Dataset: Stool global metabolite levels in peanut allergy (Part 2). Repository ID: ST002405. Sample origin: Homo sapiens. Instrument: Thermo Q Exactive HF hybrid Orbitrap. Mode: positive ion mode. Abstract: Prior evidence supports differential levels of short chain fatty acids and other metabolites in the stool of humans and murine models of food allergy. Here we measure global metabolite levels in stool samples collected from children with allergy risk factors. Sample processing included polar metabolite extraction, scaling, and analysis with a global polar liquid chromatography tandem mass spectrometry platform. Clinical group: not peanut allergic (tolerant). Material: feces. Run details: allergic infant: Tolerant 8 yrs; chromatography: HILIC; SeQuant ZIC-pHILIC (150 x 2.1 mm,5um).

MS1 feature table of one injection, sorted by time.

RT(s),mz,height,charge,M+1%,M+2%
719,72.0815,1.2e5,-,-,-
719,282.1019,1.2e5,-,-,-
720,139.0556,3.3e5,-,-,-
721,241.0829,2.0e5,-,-,-
721,203.1149,1.7e5,-,-,-
721,178.0092,1.2e5,-,-,-
722,300.3427,1.7e5,-,-,-
722,118.0409,1.2e5,-,-,-
725,139.0556,3.2e5,-,-,-
725,184.0738,3.0e5,-,-,-
725,152.1285,1.3e5,-,-,-
725,216.0627,1.3e5,-,-,-
725,289.1494,1.3e5,-,-,-
725,128.0710,1.3e5,-,-,-
726,144.9827,4.4e5,-,-,-
726,260.1230,3.3e5,1,14,12
726,79.0438,3.2e5,-,-,-
726,150.0766,2.8e5,-,-,-
726,260.1253,2.6e5,1,18,16
726,165.0884,2.3e5,-,-,-
726,241.0806,2.2e5,-,-,-
726,130.0867,2.0e5,-,-,-
726,289.1523,1.1e5,-,-,-
726,307.0939,1.1e5,-,-,-
728,231.1889,3.2e5,1,13,-
728,216.0642,1.2e5,-,-,-
728,296.1326,1.0e5,-,-,-
730,266.1224,5.3e5,-,-,-
733,242.0649,1.2e5,-,-,-
733,276.1679,1.2e5,-,-,-
734,214.0908,1.8e5,-,-,-
734,222.1328,1.6e5,1,23,-
734,175.1085,1.4e5,-,-,-
734,285.1572,1.4e5,-,-,-
735,169.0974,3.4e5,-,-,-
735,212.1759,2.8e5,-,-,-
735,213.0987,2.6e5,-,-,-
735,246.1075,2.5e5,-,-,-
735,176.1464,1.8e5,-,-,-
735,268.0802,1.6e5,-,-,-
